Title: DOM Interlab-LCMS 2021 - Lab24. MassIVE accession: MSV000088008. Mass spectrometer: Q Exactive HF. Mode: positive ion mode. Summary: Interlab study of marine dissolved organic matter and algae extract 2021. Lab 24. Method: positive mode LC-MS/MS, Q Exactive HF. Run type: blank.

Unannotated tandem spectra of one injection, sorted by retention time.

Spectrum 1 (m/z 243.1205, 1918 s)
[67.0487, 3%], [122.0752, 4%], [196.9219, 4%], [216.9767, 18%], [229.1794, 5%], [243.1207, 100%]

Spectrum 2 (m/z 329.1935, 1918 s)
[58.0808, 6%], [71.9043, 7%], [89.0654, 6%], [90.1122, 6%], [98.9844, 26%], [175.8277, 6%], [229.1048, 28%], [253.8625, 6%], [304.1678, 19%], [329.1936, 100%]

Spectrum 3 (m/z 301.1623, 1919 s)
[51.9572, 4%], [65.9793, 4%], [75.9113, 4%], [139.1245, 5%], [156.1192, 5%], [220.1727, 9%], [239.0683, 5%], [255.1570, 9%], [301.1625, 100%]

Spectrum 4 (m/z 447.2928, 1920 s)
[52.0828, 3%], [66.9225, 4%], [90.8774, 4%], [149.0237, 10%], [176.9346, 4%], [215.8783, 23%], [304.1729, 10%], [447.2927, 100%]

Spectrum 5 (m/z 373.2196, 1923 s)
[52.9514, 3%], [71.9406, 3%], [71.9518, 3%], [102.8510, 3%], [156.0166, 3%], [165.8564, 3%], [171.1632, 3%], [287.7758, 3%], [310.7538, 3%], [318.0239, 3%], [373.2196, 100%]

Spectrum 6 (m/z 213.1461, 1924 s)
[58.0053, 2%], [70.0642, 2%], [87.8886, 2%], [126.9929, 2%], [169.1660, 2%], [186.0325, 2%], [195.1926, 2%], [213.1463, 100%]

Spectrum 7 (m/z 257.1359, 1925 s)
[124.9420, 3%], [145.9846, 3%], [257.1361, 100%]

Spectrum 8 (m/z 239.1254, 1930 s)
[53.0452, 36%], [66.9823, 38%], [79.9248, 35%], [145.8190, 42%], [239.1254, 100%]

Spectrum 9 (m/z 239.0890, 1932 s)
[83.9600, 6%], [95.0594, 6%], [239.0903, 100%]

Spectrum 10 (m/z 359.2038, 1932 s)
[51.9420, 7%], [53.0462, 6%], [126.9107, 6%], [150.0477, 6%], [190.1551, 7%], [287.7839, 8%], [304.1727, 11%], [359.2040, 100%]

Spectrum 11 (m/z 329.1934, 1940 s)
[62.9664, 5%], [76.8811, 6%], [91.9228, 5%], [98.9842, 49%], [149.1130, 6%], [174.9920, 12%], [229.1049, 24%], [304.1792, 6%], [329.1937, 100%]

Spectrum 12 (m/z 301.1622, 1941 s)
[68.0690, 6%], [71.0211, 5%], [91.0459, 4%], [97.8721, 5%], [215.9310, 5%], [220.1714, 7%], [301.1620, 100%]

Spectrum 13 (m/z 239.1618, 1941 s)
[64.0216, 33%], [145.8218, 30%], [165.0921, 32%], [239.1624, 100%]

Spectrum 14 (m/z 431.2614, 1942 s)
[266.7408, 6%], [304.1620, 12%], [315.0801, 5%], [337.7940, 5%], [431.2618, 100%]

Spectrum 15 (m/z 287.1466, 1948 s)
[80.9428, 7%], [111.1168, 16%], [131.0703, 6%], [149.8606, 7%], [152.1372, 7%], [165.8910, 7%], [210.7941, 6%], [216.8400, 24%], [239.8619, 7%], [287.1467, 100%]

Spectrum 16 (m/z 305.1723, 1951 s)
[99.0308, 6%], [105.1395, 5%], [186.0303, 5%], [248.7255, 6%], [305.1732, 100%]

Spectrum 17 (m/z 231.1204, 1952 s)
[90.0988, 6%], [193.1789, 7%], [217.1434, 10%], [219.8800, 12%], [231.1209, 100%]

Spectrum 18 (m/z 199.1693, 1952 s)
[69.0701, 77%], [74.0965, 30%], [99.1327, 29%], [111.1170, 100%]

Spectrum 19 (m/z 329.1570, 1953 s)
[58.0812, 18%], [64.9601, 17%], [67.9349, 19%], [74.9677, 18%], [98.9843, 69%], [101.8648, 18%], [125.0821, 18%], [224.2618, 18%], [229.1047, 100%], [308.9250, 26%], [312.9798, 22%], [329.1572, 98%]

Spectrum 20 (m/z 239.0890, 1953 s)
[75.9245, 5%], [86.1106, 5%], [96.1300, 6%], [115.9626, 5%], [127.1067, 6%], [239.0900, 100%]

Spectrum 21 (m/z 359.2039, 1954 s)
[54.9490, 6%], [55.8486, 6%], [57.8037, 5%], [59.3472, 6%], [82.2909, 6%], [94.6705, 6%], [106.3099, 6%], [120.6407, 6%], [126.4193, 7%], [134.2245, 7%], [143.2877, 7%], [146.6203, 6%], [219.6011, 8%], [219.6116, 13%], [313.1990, 11%], [359.2038, 100%]

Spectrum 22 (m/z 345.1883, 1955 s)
[70.0071, 5%], [96.0953, 6%], [154.9869, 5%], [155.1913, 6%], [192.2397, 7%], [273.1670, 7%], [345.1880, 100%]

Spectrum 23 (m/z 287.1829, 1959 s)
[53.9543, 6%], [69.0700, 7%], [111.1169, 17%], [119.0406, 6%], [149.9204, 6%], [287.1831, 100%]

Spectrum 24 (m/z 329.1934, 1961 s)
[50.9596, 6%], [98.9843, 23%], [129.0699, 7%], [216.8691, 6%], [221.7648, 10%], [229.1048, 23%], [306.2892, 6%], [329.1934, 100%]

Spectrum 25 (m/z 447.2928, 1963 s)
[57.0021, 4%], [149.0237, 8%], [248.9458, 4%], [304.1657, 11%], [331.0190, 4%], [393.9039, 4%], [447.2931, 100%]

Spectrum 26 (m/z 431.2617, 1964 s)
[79.0352, 5%], [112.8723, 6%], [216.9843, 21%], [304.1591, 7%], [304.1765, 11%], [431.2614, 100%]

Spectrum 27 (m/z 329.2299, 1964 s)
[51.9130, 9%], [70.0375, 11%], [97.0688, 10%], [98.9843, 41%], [216.0289, 41%], [216.0414, 25%], [229.1046, 62%], [304.1662, 29%], [311.2810, 12%], [329.2295, 100%]

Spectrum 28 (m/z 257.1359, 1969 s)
[59.0616, 3%], [77.0175, 3%], [95.0280, 3%], [108.0948, 3%], [146.1940, 3%], [150.9956, 3%], [218.7458, 9%], [257.1363, 100%]

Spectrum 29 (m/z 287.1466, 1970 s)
[54.0817, 5%], [81.0622, 5%], [89.0061, 5%], [103.8851, 5%], [206.0384, 6%], [216.2715, 28%], [254.8184, 5%], [287.1469, 100%]

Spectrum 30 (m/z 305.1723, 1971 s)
[124.9613, 5%], [305.1726, 100%]

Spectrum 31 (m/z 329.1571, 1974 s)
[55.0341, 15%], [78.8871, 18%], [80.1003, 16%], [98.9842, 71%], [105.8899, 19%], [216.2072, 19%], [218.8505, 21%], [229.1046, 75%], [266.7505, 19%], [274.7076, 20%], [329.1572, 100%]

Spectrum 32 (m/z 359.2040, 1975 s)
[54.9653, 6%], [71.0758, 6%], [81.0007, 6%], [172.8665, 7%], [203.2094, 6%], [206.2066, 7%], [252.7677, 7%], [270.7239, 8%], [282.8920, 6%], [304.1690, 11%], [313.1987, 9%], [359.2040, 100%]

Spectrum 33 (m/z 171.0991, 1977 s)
[55.0546, 2%], [69.0699, 4%], [72.0447, 2%], [77.0111, 2%], [83.0859, 3%], [89.0711, 4%], [102.0476, 2%], [107.0857, 3%], [111.0805, 3%], [125.0962, 4%], [125.1328, 3%], [135.0804, 2%], [153.0910, 5%], [153.8311, 2%], [154.0863, 6%], [171.0993, 100%]

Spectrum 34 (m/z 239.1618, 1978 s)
[63.8856, 27%], [63.9723, 26%], [64.0474, 25%], [91.9064, 26%], [239.1620, 100%]

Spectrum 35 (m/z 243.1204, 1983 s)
[74.0276, 3%], [140.8616, 4%], [169.9912, 3%], [175.0343, 3%], [214.9488, 4%], [216.9791, 15%], [243.1206, 100%]

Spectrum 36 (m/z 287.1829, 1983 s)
[69.0699, 8%], [212.1972, 9%], [223.8870, 8%], [229.1041, 10%], [267.7802, 10%], [287.1827, 100%]

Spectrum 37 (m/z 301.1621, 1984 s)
[51.9196, 4%], [72.1007, 5%], [125.1443, 6%], [173.2261, 6%], [188.0088, 5%], [247.8254, 5%], [247.9320, 6%], [255.1565, 9%], [266.2394, 5%], [301.1623, 100%]

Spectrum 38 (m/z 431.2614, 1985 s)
[70.0542, 7%], [92.0726, 6%], [149.0589, 6%], [181.2249, 6%], [197.1347, 6%], [201.8127, 6%], [216.0234, 7%], [216.0331, 38%], [287.3310, 7%], [304.1592, 7%], [304.1762, 14%], [428.5186, 6%], [431.2624, 100%]

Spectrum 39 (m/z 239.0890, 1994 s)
[168.9514, 6%], [239.0898, 100%]

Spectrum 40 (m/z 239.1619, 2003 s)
[78.0102, 29%], [105.0834, 27%], [169.9967, 32%], [195.8908, 30%], [239.1626, 100%]

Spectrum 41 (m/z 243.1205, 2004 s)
[57.9623, 5%], [88.0405, 5%], [99.1110, 5%], [196.8596, 5%], [215.7583, 19%], [243.1209, 100%]

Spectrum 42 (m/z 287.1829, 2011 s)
[101.9747, 10%], [106.1057, 10%], [131.0880, 10%], [135.0273, 10%], [166.8681, 11%], [229.1047, 11%], [287.1830, 100%]

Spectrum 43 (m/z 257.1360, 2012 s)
[57.0888, 2%], [142.8680, 3%], [150.8645, 4%], [257.1362, 100%]

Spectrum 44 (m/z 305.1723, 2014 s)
[201.2585, 4%], [214.8586, 4%], [305.1725, 100%]

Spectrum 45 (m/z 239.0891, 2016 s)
[57.9070, 5%], [60.9515, 5%], [62.0849, 5%], [74.0002, 5%], [86.9705, 5%], [129.8958, 5%], [167.1696, 6%], [167.9436, 6%], [174.0389, 5%], [195.8957, 6%], [239.0900, 100%]

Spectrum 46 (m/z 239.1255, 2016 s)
[55.0610, 22%], [68.9878, 22%], [93.9800, 23%], [167.8721, 22%], [213.0712, 23%], [219.1298, 36%], [219.1400, 34%], [239.1258, 100%]

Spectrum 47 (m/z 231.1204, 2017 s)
[61.9713, 6%], [71.0773, 6%], [85.0339, 6%], [107.1361, 6%], [139.1116, 7%], [187.9752, 7%], [216.2529, 7%], [217.1442, 11%], [231.1207, 100%]

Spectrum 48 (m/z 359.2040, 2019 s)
[51.0491, 5%], [82.8967, 5%], [102.0530, 6%], [163.8851, 6%], [313.1996, 8%], [359.2040, 100%]

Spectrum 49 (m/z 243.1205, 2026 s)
[97.0647, 4%], [119.1337, 5%], [155.9663, 5%], [171.8407, 5%], [215.7526, 25%], [243.1207, 100%]

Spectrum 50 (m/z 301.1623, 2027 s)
[53.9628, 4%], [61.0232, 5%], [98.0318, 5%], [159.8084, 5%], [220.1076, 10%], [259.1373, 4%], [287.2527, 5%], [301.1623, 100%]

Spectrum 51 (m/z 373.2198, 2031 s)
[86.9741, 3%], [96.0864, 3%], [145.8972, 3%], [206.8432, 4%], [304.1655, 10%], [373.2198, 100%]
